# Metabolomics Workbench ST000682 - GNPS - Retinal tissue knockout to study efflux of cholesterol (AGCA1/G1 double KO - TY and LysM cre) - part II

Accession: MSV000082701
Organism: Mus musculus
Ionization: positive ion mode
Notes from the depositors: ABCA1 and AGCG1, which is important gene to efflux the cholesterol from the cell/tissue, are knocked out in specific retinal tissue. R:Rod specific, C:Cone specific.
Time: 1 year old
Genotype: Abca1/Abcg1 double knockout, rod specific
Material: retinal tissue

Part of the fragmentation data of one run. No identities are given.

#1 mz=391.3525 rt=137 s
383.1992 100
149.0222 51
383.3300 18
371.2551 15
59.0627 15
391.3510 12
167.0334 10
348.2507 9
335.1277 5
331.2164 5

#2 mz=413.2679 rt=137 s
383.1980 100
149.0229 61
391.2848 32
413.2650 25
383.3261 18
348.2534 13
391.3514 10
371.2666 9
167.0315 8
313.2054 8

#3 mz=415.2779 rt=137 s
313.2035 100
383.1993 68
331.2134 55
119.0853 41
413.2686 39
415.2810 25
355.2145 24
391.2960 22
295.1937 19
373.2329 16

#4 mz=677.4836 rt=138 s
633.4555 100
584.4739 40
677.4812 31
573.4189 22
371.2260 9

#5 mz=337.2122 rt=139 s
311.2553 100
59.0626 98
322.2710 31
274.2682 11
322.2239 6

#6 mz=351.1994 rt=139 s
311.2545 100
322.2730 54
151.0963 33
274.2758 24
152.0999 22
337.2332 21
314.2139 14
337.2740 10
328.1744 9
221.1177 8

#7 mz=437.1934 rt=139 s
437.1891 100
311.2548 54
322.2696 33
377.1953 29
313.2059 19
395.2065 17
151.0949 14
337.2225 13
334.3050 11
351.3296 8

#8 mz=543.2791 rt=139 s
437.1936 100
530.3819 45
311.2547 34
377.1926 29
395.2119 22
543.2729 21
313.2044 20
322.2712 19
59.0622 17
471.3040 16

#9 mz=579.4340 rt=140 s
301.1410 100
545.4026 49
573.4140 9
301.2099 8
437.1935 4

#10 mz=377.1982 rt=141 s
149.0221 100
289.2666 76
306.3001 28
189.1263 17
292.9814 17
313.2079 13
300.3144 11
331.2260 11
279.1620 10
306.2393 10

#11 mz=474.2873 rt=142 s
59.0631 100
149.0251 83
377.3097 78
289.2498 69
292.9823 64
289.2677 62
300.2893 50
377.2554 37
474.2844 33
457.3984 29

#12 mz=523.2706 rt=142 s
523.2672 100
59.0631 78
474.2641 40
289.2713 24
514.4191 16
514.2678 14
377.3102 13
474.3870 13
247.1334 12
292.9875 12

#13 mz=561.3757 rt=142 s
540.4481 100
561.3763 56
327.2018 39
523.4211 7
177.1120 4
133.0857 4

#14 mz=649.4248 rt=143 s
561.3765 100
540.4454 62
649.4211 17
327.2004 15
561.2823 9
523.4241 5

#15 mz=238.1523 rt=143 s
149.0247 100
238.1484 31
59.0518 19
121.0347 14
87.0440 9
84.0841 8
125.1091 7
205.1070 6
57.0352 4

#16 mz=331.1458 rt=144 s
301.1401 100
235.1463 19
220.1228 16
331.1451 14
149.0219 5
324.2138 4

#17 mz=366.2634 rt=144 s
342.3729 100
88.1133 56
301.1400 19
366.2608 5

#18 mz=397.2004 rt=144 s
342.3690 100
301.1402 15
366.2624 8

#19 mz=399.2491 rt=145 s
342.3734 100
397.2948 51
301.1410 22
331.1428 8
366.2578 6
399.2440 6
397.2470 4

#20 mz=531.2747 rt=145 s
524.3711 100
531.2701 32
119.0854 24
184.0738 22
496.4189 20
506.3623 9
133.0650 5
283.1757 5

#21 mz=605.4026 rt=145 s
524.3701 100
531.2683 51
496.4220 17
605.3962 13
184.0733 10
506.3634 9
263.1265 5
397.2030 5
133.0642 4
119.0863 4

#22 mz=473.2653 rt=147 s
411.1714 100
473.2665 95
59.0627 95
235.1472 90
256.2610 76
220.1230 36
331.1448 33
465.3325 29
237.1641 24
465.2252 17

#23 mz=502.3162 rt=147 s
482.3239 100
341.3048 74
464.3101 22
473.3236 13
473.2621 11
310.3103 9
235.1464 8
331.1465 8
411.1699 8
421.2741 4

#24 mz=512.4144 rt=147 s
502.3768 100
482.3237 64
341.3043 39
464.3123 15
473.3216 11
473.2615 8
421.2746 4
411.1715 4

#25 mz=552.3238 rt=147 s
517.3493 100
502.3778 50
482.3250 28
341.3034 17
464.3136 8
88.1114 6
473.3308 4

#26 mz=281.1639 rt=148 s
151.0281 100
150.0259 77
149.0228 53
207.0902 11
121.0265 10
281.1664 6
123.0351 6
122.0322 5

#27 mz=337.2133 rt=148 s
59.0630 100
151.0282 46
150.0265 41
149.0220 30
207.0900 9
281.1633 6

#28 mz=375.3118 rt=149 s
151.0270 100
357.2975 99
150.0268 80
149.0235 43
337.2025 29
337.2207 29
337.2928 23
281.1595 22
375.3063 20
279.1018 18

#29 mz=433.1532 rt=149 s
149.0222 100
357.2979 45
433.1539 23
167.0343 21
391.2828 15
251.0461 13
416.2104 13
119.0852 12
337.2866 10
375.2987 10

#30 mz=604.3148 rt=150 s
501.3745 100
604.3145 34
301.1404 18
452.3926 18
435.3715 7
239.1497 6

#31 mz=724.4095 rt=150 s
724.4085 100
695.3574 69
88.1132 19
659.2845 7

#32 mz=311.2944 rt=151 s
149.0228 100
235.1705 23
239.1409 14
163.0750 9
174.0960 5
294.2044 4

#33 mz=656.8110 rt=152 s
457.3492 100
637.3032 71
639.3105 47
581.2394 21
583.2473 15
654.3284 10
640.3177 8
413.3228 7
525.1790 4

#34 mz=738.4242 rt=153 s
675.2628 100
738.4209 66
637.3046 28
659.2841 23
102.1281 18
581.2454 9
639.3143 8
457.3493 5

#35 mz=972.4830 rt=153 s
637.3030 100
654.3300 41
638.3088 19
972.4765 14
581.2419 12
738.4221 8
675.2604 7
655.3350 7

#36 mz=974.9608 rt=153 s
637.3041 100
659.2852 28
638.3089 18
581.2421 16
654.3296 14
972.4785 8
974.9573 5
660.2872 5
972.9816 4

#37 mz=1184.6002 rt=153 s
531.2718 100
1184.5978 58
548.2993 20
637.3069 18
659.2875 14
972.4814 6
397.2001 5
974.9543 5

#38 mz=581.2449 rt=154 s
531.2733 100
581.2404 66
119.0856 13
525.1736 12
263.1272 8
397.2006 8
411.1804 7
133.0646 5
337.0197 4

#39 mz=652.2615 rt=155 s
582.2465 100
638.3082 97
526.1831 40
581.2419 16
337.0219 13
525.1812 13
393.0838 9
394.0901 8
635.2897 8
470.1204 7

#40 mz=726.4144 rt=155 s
726.4117 100
638.3038 43
582.2463 37
635.2894 17
88.1129 14
526.1832 13
581.2424 6
525.1782 4
89.1162 4
652.3281 4

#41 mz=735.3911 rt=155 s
726.4101 100
638.3110 21
582.2492 16
635.2884 7
735.3928 5
526.1833 4

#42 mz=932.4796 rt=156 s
637.3047 100
654.3308 53
726.4114 18
735.2733 14
581.2413 11
932.4789 11

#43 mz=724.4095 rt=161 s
724.4092 100
695.3592 30
88.1137 17

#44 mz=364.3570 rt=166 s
151.0963 100
347.3157 86
353.2672 41
89.0607 9
133.0857 9
353.3413 8

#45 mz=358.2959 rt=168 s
358.2940 100
301.1388 25
298.2709 18
87.0445 12
149.0234 4
337.2095 4
212.2351 4
341.0896 3
205.0868 1
303.1465 1

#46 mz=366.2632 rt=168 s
358.2968 100
88.1133 95
298.2739 17
301.1401 15
358.3682 13
366.2619 7
212.2371 4
341.0941 4

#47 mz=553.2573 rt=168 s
553.2553 100
538.3851 34
466.3281 12
184.0717 7
419.1817 4
294.3133 3
520.3749 3
358.2925 3
312.3262 2
448.3174 2

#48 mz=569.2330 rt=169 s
553.2545 100
569.2274 31
538.3843 21
466.3269 8
419.1798 4

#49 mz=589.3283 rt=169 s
589.3240 100
553.2549 67
59.0631 45
569.2277 31
538.3872 11
419.1853 3

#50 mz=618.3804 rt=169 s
589.3239 100
553.2521 50
569.2303 22
88.1131 17
538.3797 9

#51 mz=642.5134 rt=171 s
642.5158 100
341.0923 25
625.4904 14
341.2605 10
341.3083 8
133.0847 7
341.1900 4
341.1599 4
625.2615 3
177.1107 3

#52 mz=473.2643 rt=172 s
473.2628 100
59.0630 60

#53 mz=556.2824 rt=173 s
539.2559 100
159.0802 22
483.1891 11
556.2797 10
473.2638 8
231.0780 5
175.0152 5

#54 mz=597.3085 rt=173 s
597.3085 100
539.2562 38
59.0630 11
483.1932 4
556.2806 3
159.0802 3
455.1356 2
556.4426 2

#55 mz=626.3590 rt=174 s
626.3610 100
597.3076 81
88.1128 17
539.2556 6

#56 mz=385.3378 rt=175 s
149.0232 100
359.3683 53
59.0628 53
359.2028 51
359.2456 14
359.3000 12
342.0844 8
181.9814 8
359.2269 5
359.2911 5

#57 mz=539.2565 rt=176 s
539.2579 100
159.0800 87
415.2113 72
413.2561 55
359.3640 41
413.2814 33
413.3146 28
478.3953 22
432.2487 18
175.0153 18

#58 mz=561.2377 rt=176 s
539.2564 100
561.2374 64
159.0789 58
415.2144 43
413.2681 38
483.1921 18
231.0803 16
413.3225 12
432.2654 11
175.0135 10

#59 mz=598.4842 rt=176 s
301.1414 100
561.2401 45
539.2554 34
413.2715 12
59.0616 10
598.4753 10
415.2122 9
561.3826 8
579.2592 8
159.0825 6

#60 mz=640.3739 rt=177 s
633.3615 100
301.1416 61
598.3200 33
561.2412 21
539.2601 21
640.3771 18
561.2178 11
598.4966 10
413.2657 9
579.2972 8
